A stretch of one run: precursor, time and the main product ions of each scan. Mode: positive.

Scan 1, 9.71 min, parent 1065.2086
mz,intensity
226.954,9
433.069,7
541.114,16
929.100,9
929.224,100
930.229,51
931.230,74
932.226,25
933.196,11
933.238,13

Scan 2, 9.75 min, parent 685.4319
mz,intensity
685.432,100

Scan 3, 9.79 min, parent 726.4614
mz,intensity
685.432,100
686.436,45
687.440,11

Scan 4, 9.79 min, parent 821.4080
mz,intensity
158.962,3
685.433,100
686.303,4
686.435,41
687.439,11

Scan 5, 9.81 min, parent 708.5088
mz,intensity
200.946,18
439.192,14
495.265,100
496.266,26
551.325,100
552.336,27
607.391,79
608.392,29
663.453,31
705.158,16

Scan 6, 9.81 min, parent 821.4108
mz,intensity
158.966,3
226.958,5
300.276,3
685.435,100
686.435,40
687.402,6
687.452,11

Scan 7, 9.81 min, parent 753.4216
mz,intensity
135.005,6
216.928,10
226.939,8
495.217,5
552.330,9
685.287,7
685.431,100
686.355,9
686.432,52
687.431,12

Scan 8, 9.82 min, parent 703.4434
mz,intensity
158.962,17
226.953,100
227.958,13
237.073,23
239.094,20
359.034,23
360.034,9
361.031,10
362.925,9
429.090,10

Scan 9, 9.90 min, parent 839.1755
mz,intensity
158.960,5
223.062,6
226.951,45
285.003,8
355.072,10
356.066,10
360.024,6
362.927,17
430.915,9
839.170,100

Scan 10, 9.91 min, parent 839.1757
mz,intensity
223.062,5
226.950,25
299.053,9
355.066,7
356.072,5
357.065,7
359.033,6
362.914,5
430.911,5
839.175,100

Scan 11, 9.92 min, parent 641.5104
mz,intensity
200.948,12
317.204,12
359.251,100
360.190,3
360.253,19
361.258,4
639.544,3
641.509,42

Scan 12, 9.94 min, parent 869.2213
mz,intensity
226.950,2
237.079,6
238.075,3
239.081,3
299.059,3
355.064,4
356.068,5
357.063,4
359.030,2
869.219,100

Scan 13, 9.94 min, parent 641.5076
mz,intensity
200.950,3
237.148,4
317.204,9
318.208,4
359.252,100
360.253,28
361.259,4
641.505,71

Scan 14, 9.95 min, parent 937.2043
mz,intensity
373.071,57
447.092,26
467.094,22
541.118,61
542.119,34
543.121,24
869.229,100
870.224,75
871.221,68
872.219,23

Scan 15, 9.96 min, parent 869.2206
mz,intensity
226.952,3
237.077,6
239.077,3
299.061,5
300.062,2
355.064,5
356.068,4
357.068,3
360.023,3
869.220,100

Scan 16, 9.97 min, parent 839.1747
mz,intensity
223.061,3
224.060,2
226.952,3
299.060,4
355.067,5
356.064,3
357.065,4
371.098,2
837.205,2
839.174,100

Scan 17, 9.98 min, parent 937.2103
mz,intensity
226.951,42
362.923,21
373.071,62
447.091,37
541.116,55
542.116,21
869.227,100
870.221,65
871.221,76
872.234,29

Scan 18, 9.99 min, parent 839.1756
mz,intensity
223.062,2
226.952,4
299.061,3
355.069,4
356.067,3
357.065,2
359.030,1
373.090,1
837.215,2
839.175,100

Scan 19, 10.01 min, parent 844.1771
mz,intensity
840.175,49
841.171,100
842.176,78
844.179,18

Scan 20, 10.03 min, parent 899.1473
mz,intensity
158.961,8
216.917,12
226.948,51
270.980,7
299.056,9
357.068,7
362.920,8
490.021,10
839.169,9
899.145,100

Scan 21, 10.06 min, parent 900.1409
mz,intensity
158.962,38
216.921,29
226.951,42
294.929,11
336.912,9
352.882,11
354.900,13
362.926,11
430.909,15
900.141,100

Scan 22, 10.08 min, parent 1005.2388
mz,intensity
226.951,4
1003.248,100
1005.247,85

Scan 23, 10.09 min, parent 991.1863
mz,intensity
135.006,5
216.929,5
226.943,10
373.042,5
822.656,7
987.257,6
989.000,10
989.042,13
989.200,100
991.188,96

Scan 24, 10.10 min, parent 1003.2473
mz,intensity
299.062,2
355.069,6
356.070,4
357.069,2
359.029,3
371.099,3
373.096,2
429.088,2
431.085,2
1003.247,100

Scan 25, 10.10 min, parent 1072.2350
mz,intensity
467.101,24
507.094,39
541.121,100
542.122,49
543.119,33
615.140,29
1003.248,53
1004.246,54
1005.246,53
1006.253,28

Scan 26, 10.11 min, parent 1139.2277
mz,intensity
507.099,6
541.123,14
542.121,6
1003.250,100
1004.045,4
1004.245,95
1005.246,84
1006.249,49
1007.248,17
1008.239,6

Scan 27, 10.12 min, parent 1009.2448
mz,intensity
1004.245,8
1005.245,90
1006.246,100
1007.245,66
1009.244,13

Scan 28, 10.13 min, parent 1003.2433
mz,intensity
299.060,2
355.068,5
356.068,3
357.065,3
359.027,3
371.098,2
372.099,2
373.090,1
429.086,2
1003.244,100

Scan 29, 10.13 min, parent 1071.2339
mz,intensity
467.097,26
507.090,43
541.119,100
542.118,49
543.117,33
615.137,31
1003.242,51
1004.246,57
1005.244,48
1006.242,32

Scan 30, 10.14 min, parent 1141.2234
mz,intensity
507.099,7
541.118,20
542.128,6
543.111,5
1003.245,100
1004.244,97
1005.242,84
1006.237,55
1007.240,32
1008.255,16

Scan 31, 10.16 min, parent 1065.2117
mz,intensity
541.122,12
1003.235,29
1004.241,20
1005.221,20
1006.222,9
1006.264,12
1007.240,11
1063.004,8
1063.213,100
1065.216,100

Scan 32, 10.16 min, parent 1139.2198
mz,intensity
541.120,17
542.106,9
1003.097,12
1003.247,100
1004.243,82
1005.087,7
1005.248,78
1006.245,44
1007.253,22
1008.263,7

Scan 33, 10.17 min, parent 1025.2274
mz,intensity
226.953,14
433.070,13
467.099,29
468.095,15
507.083,23
541.123,100
542.122,55
543.116,20
615.136,25
616.141,24

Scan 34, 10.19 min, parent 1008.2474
mz,intensity
1003.257,5
1004.245,58
1005.062,6
1005.241,100
1006.060,4
1006.241,72
1008.238,17

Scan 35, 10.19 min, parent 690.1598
mz,intensity
239.095,5
241.091,5
357.055,6
359.032,8
360.028,6
361.027,9
362.030,6
431.083,5
686.450,5
690.158,100

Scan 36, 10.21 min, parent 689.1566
mz,intensity
167.055,9
225.042,6
239.093,7
357.061,6
359.027,9
360.026,9
361.022,11
431.087,5
686.426,6
689.157,100

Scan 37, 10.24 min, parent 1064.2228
mz,intensity
226.953,33
362.921,7
420.882,10
430.909,6
487.019,5
625.029,6
1003.234,6
1004.156,5
1004.255,9
1064.214,100

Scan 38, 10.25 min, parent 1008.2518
mz,intensity
216.919,4
226.950,7
430.920,3
1003.251,4
1004.249,49
1005.037,5
1005.251,100
1005.986,3
1006.244,69
1008.249,18

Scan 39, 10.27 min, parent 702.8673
mz,intensity
158.966,22
226.951,100
227.954,3
228.960,3
237.147,5
294.937,6
362.931,7

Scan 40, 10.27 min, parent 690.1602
mz,intensity
158.965,17
216.921,37
225.042,10
226.954,31
356.067,11
360.002,13
362.025,13
686.447,19
687.444,14
690.159,100

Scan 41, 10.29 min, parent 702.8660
mz,intensity
158.965,26
216.920,3
226.953,100
227.958,4
294.943,9
362.932,4
430.896,3
700.597,3

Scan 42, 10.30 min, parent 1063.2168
mz,intensity
216.920,10
226.950,29
299.059,6
406.955,6
420.879,6
430.900,8
445.116,8
1003.245,10
1004.265,6
1063.219,100

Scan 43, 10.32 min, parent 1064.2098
mz,intensity
226.950,27
228.953,5
270.988,7
381.921,6
420.885,7
430.922,6
1003.076,6
1003.258,10
1005.240,7
1064.208,100

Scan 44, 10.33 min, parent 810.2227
mz,intensity
158.948,9
200.951,23
226.953,19
237.078,42
238.085,27
239.081,24
270.982,9
336.934,10
808.655,8
810.223,100

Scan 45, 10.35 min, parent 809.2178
mz,intensity
158.963,19
200.952,23
226.948,19
237.037,16
237.078,73
238.079,48
239.073,30
240.083,13
806.635,15
809.224,100

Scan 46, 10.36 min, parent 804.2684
mz,intensity
135.000,11
158.958,16
200.954,8
226.953,57
237.077,100
238.079,32
239.074,15
270.979,8
311.097,21
362.926,10

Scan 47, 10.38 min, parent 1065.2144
mz,intensity
216.925,12
226.942,16
239.097,4
498.899,4
626.867,4
1004.241,6
1063.004,6
1063.083,9
1063.215,96
1065.208,100

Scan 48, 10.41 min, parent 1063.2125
mz,intensity
158.961,9
226.951,24
355.065,6
362.930,9
430.913,6
447.912,6
488.875,6
498.816,6
1061.208,5
1063.208,100

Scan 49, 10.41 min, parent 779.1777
mz,intensity
158.965,14
167.056,9
200.954,20
226.948,12
237.079,28
238.072,12
239.079,18
299.062,14
300.053,17
779.171,100

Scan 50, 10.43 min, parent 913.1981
mz,intensity
200.957,14
225.042,7
226.948,26
299.080,8
312.037,6
355.073,12
356.074,6
359.032,8
360.031,10
913.194,100

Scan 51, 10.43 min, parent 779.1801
mz,intensity
226.952,29
237.077,50
238.073,17
239.081,19
270.972,8
299.066,8
300.065,8
301.059,8
359.019,10
779.172,100

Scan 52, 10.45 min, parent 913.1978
mz,intensity
158.965,14
200.954,15
226.949,36
299.060,11
355.070,16
356.057,10
357.072,9
359.023,11
430.086,11
913.195,100

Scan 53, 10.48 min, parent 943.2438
mz,intensity
226.948,7
237.076,8
238.072,5
300.059,5
355.068,12
356.067,7
357.068,6
359.033,6
373.094,5
943.247,100

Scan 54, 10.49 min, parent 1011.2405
mz,intensity
373.077,19
447.092,53
448.090,31
541.122,59
542.117,34
615.149,21
943.244,100
944.241,100
945.244,72
946.233,29

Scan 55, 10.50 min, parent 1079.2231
mz,intensity
226.951,15
447.093,5
943.050,7
943.242,99
944.250,100
945.242,80
946.070,5
946.246,45
947.238,19
948.190,5

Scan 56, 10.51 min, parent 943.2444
mz,intensity
237.079,8
238.082,4
239.077,3
299.062,4
300.061,3
355.070,8
356.069,7
357.067,5
359.024,4
943.244,100

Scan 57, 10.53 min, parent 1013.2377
mz,intensity
447.090,79
448.092,39
521.109,31
541.118,76
542.119,33
943.245,100
944.244,87
945.247,90
946.242,55
947.253,28

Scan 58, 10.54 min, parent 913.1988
mz,intensity
223.066,8
226.951,7
299.066,14
300.063,6
355.068,10
356.067,9
357.071,9
371.111,5
372.103,5
913.196,100

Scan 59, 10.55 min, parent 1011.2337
mz,intensity
447.089,86
448.092,37
521.111,34
541.115,67
542.106,27
543.117,34
943.249,100
944.245,64
945.244,70
946.239,22

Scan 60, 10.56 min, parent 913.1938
mz,intensity
223.063,3
225.044,3
299.061,5
300.062,3
355.068,8
356.070,5
357.068,5
359.024,4
361.022,3
913.195,100

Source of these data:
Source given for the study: animalia
Mass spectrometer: maXis
Preparation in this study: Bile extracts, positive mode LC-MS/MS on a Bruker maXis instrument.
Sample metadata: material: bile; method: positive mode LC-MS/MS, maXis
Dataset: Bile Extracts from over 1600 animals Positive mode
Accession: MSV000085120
